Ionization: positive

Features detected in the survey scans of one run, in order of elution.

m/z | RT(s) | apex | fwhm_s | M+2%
506.859 | 502 | 1.3e4 | 3 | -
229.139 | 502 | 7.6e3 | 3 | -
472.364 | 502 | 4.5e3 | 18 | -
495.868 | 502 | 4.5e3 | 3 | -
509.337 | 502 | 4.3e3 | 3 | -
610.576 | 502 | 3.6e3 | 3 | -
766.546 | 502 | 5.0e3 | 20 | -
247.167 | 502 | 4.9e3 | 66 | -
341.303 | 502 | 3.9e3 | 3 | -
312.091 | 502 | 3.2e3 | 4 | -
482.369 | 503 | 1.1e4 | 3 | -
484.846 | 503 | 9.5e3 | 3 | -
946.702 | 503 | 3.1e3 | 3 | -
633.151 | 503 | 4.7e3 | 2 | -
473.855 | 503 | 4.0e3 | 3 | -
487.324 | 503 | 3.3e3 | 3 | -
149.081 | 504 | 4.3e3 | 58 | -
902.673 | 504 | 3.7e3 | 3 | -
462.835 | 505 | 4.6e3 | 3 | -
406.268 | 505 | 4.3e3 | 2 | -
220.026 | 505 | 4.0e3 | 3 | -
744.578 | 505 | 6.8e3 | 15 | -
217.104 | 505 | 6.5e3 | 4 | -
858.649 | 505 | 4.1e3 | 3 | -
677.556 | 506 | 3.2e3 | 9 | -
236.073 | 506 | 4.9e3 | 6 | -
419.352 | 506 | 3.8e3 | 3 | -
820.608 | 506 | 4.4e3 | 3 | -
700.552 | 506 | 3.8e3 | 2 | -
217.107 | 507 | 6.8e3 | 12 | -
781.550 | 507 | 8.9e3 | 6 | -
776.584 | 507 | 7.6e3 | 3 | -
770.592 | 508 | 7.0e3 | 3 | -
656.530 | 508 | 3.3e3 | 3 | -
229.142 | 508 | 8.3e3 | 6 | -
220.023 | 508 | 4.4e3 | 5 | -
733.561 | 508 | 9.6e3 | 4 | -
737.515 | 508 | 5.2e3 | 4 | -
612.500 | 509 | 3.6e3 | 4 | -
217.104 | 509 | 6.0e3 | 3 | -
